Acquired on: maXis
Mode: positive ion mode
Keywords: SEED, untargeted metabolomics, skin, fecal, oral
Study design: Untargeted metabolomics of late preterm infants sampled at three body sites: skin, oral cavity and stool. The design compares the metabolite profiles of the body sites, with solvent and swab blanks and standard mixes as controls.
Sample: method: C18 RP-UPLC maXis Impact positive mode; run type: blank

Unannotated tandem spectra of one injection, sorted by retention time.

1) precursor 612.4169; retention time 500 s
# MZ,Abundance
117.092,6
175.134,3
337.105,2
609.342,37
610.346,16
612.416,100

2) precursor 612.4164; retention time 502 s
# MZ,Abundance
117.090,2
175.131,1
609.342,24
610.344,15
612.417,100

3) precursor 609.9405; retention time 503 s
# MZ,Abundance
117.091,100
175.132,86
186.124,58
233.176,37
389.257,61
447.293,46
505.336,39
607.324,72

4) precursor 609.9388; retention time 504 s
# MZ,Abundance
117.092,100
175.133,39
233.171,30
283.264,27
313.200,43
447.295,28

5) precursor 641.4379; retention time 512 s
# MZ,Abundance
81.033,2
175.133,3
337.108,3
641.436,100

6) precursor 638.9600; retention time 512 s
# MZ,Abundance
117.095,100
175.135,81
337.101,96

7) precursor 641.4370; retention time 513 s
# MZ,Abundance
117.091,2
175.134,2
186.126,1
233.176,2
331.215,1
337.104,2
638.943,1
641.437,100

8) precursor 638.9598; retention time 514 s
# MZ,Abundance
117.092,100
175.134,82
186.122,26
331.204,27
337.108,44
389.249,34

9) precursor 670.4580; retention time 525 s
# MZ,Abundance
117.092,4
175.132,2
337.104,3
670.460,100

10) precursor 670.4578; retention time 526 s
# MZ,Abundance
117.092,3
233.174,1
337.104,2
670.459,100

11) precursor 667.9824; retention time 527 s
# MZ,Abundance
117.092,100
175.133,50
233.176,30
429.287,22
666.429,18

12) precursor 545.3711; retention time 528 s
# MZ,Abundance
337.107,17
545.371,100

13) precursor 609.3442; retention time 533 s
# MZ,Abundance
607.316,3
609.342,100

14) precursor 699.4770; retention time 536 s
# MZ,Abundance
175.138,5
184.073,62
185.075,5
337.103,5
355.070,4
699.482,100

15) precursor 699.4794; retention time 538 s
# MZ,Abundance
81.029,2
117.091,2
175.133,4
184.074,30
299.063,1
311.296,2
337.107,3
355.069,2
563.383,2
699.480,100

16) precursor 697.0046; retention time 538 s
# MZ,Abundance
117.093,82
175.132,100
233.176,40
337.099,67

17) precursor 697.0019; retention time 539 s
# MZ,Abundance
117.093,85
175.130,100
233.178,62
337.106,61
371.244,27
389.246,32

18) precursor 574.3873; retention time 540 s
# MZ,Abundance
337.113,4
572.038,5
574.389,100

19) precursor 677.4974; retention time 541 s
# MZ,Abundance
117.092,6
175.135,9
233.178,4
337.105,50
338.107,11
365.136,100
366.139,22

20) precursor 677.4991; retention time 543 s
# MZ,Abundance
117.089,6
337.105,44
338.110,11
365.138,100
366.140,18

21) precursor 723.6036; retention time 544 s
# MZ,Abundance
157.102,1
184.076,2
337.108,2
380.245,1
389.248,2
390.265,1
409.266,2
447.295,2
467.311,2
496.327,1
505.332,2
525.352,2
554.371,1
563.378,2
621.408,1
723.604,100

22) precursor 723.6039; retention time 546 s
# MZ,Abundance
108.087,4
117.093,4
175.131,3
184.074,3
186.123,5
337.104,3
380.245,3
389.252,3
409.269,3
429.280,3
438.300,3
447.298,6
496.326,4
496.834,4
505.348,3
563.380,4
621.420,4
721.491,4
723.602,100

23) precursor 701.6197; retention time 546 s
# MZ,Abundance
117.089,8
131.089,6
184.075,100
185.075,6
223.062,8
299.059,5
337.101,7
355.075,8
355.294,6
356.061,5
365.136,6
384.327,94
385.329,26
386.332,6
401.355,45
402.358,12
665.602,30
666.597,18
698.474,33
698.976,41
699.479,98
699.980,70

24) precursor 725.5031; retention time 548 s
# MZ,Abundance
117.093,9
157.110,7
175.136,26
186.124,13
197.117,8
331.212,11
337.107,8
380.254,8
389.251,9
409.263,12
447.298,9
467.306,13
467.821,8
496.325,8
545.379,7
563.377,12
583.395,9
621.418,15
679.467,8
723.605,52
725.502,100

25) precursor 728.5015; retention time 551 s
# MZ,Abundance
117.091,4
175.133,4
186.124,4
233.174,2
331.211,2
337.106,1
725.500,27
725.588,1
725.768,2
725.836,31
726.171,18
726.502,11
726.842,5
728.500,100

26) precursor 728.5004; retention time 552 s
# MZ,Abundance
117.092,3
175.134,2
184.077,2
186.127,2
233.178,2
337.106,2
725.428,1
725.503,21
725.835,31
726.169,24
726.506,9
726.835,3
728.501,100

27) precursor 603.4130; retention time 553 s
# MZ,Abundance
157.120,3
177.125,3
337.105,4
601.461,3
603.411,100

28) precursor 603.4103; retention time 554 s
# MZ,Abundance
157.126,3
601.406,3
601.470,3
603.410,100

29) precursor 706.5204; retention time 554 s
# MZ,Abundance
87.043,6
108.087,15
115.076,10
117.091,31
137.107,5
157.124,7
175.132,31
184.074,100
233.180,9
337.105,25
338.108,7
356.064,8
365.139,75
366.140,13
505.341,7
563.509,6

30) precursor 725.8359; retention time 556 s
# MZ,Abundance
117.093,10
175.133,6
186.125,5
233.176,6
313.198,4
337.105,33
338.107,7
371.246,4
389.252,8
409.268,5
438.286,4
438.793,4
447.285,4
467.309,4
496.330,7
505.333,4
525.852,4
554.373,4
563.390,4
621.420,7
679.467,6
725.836,100
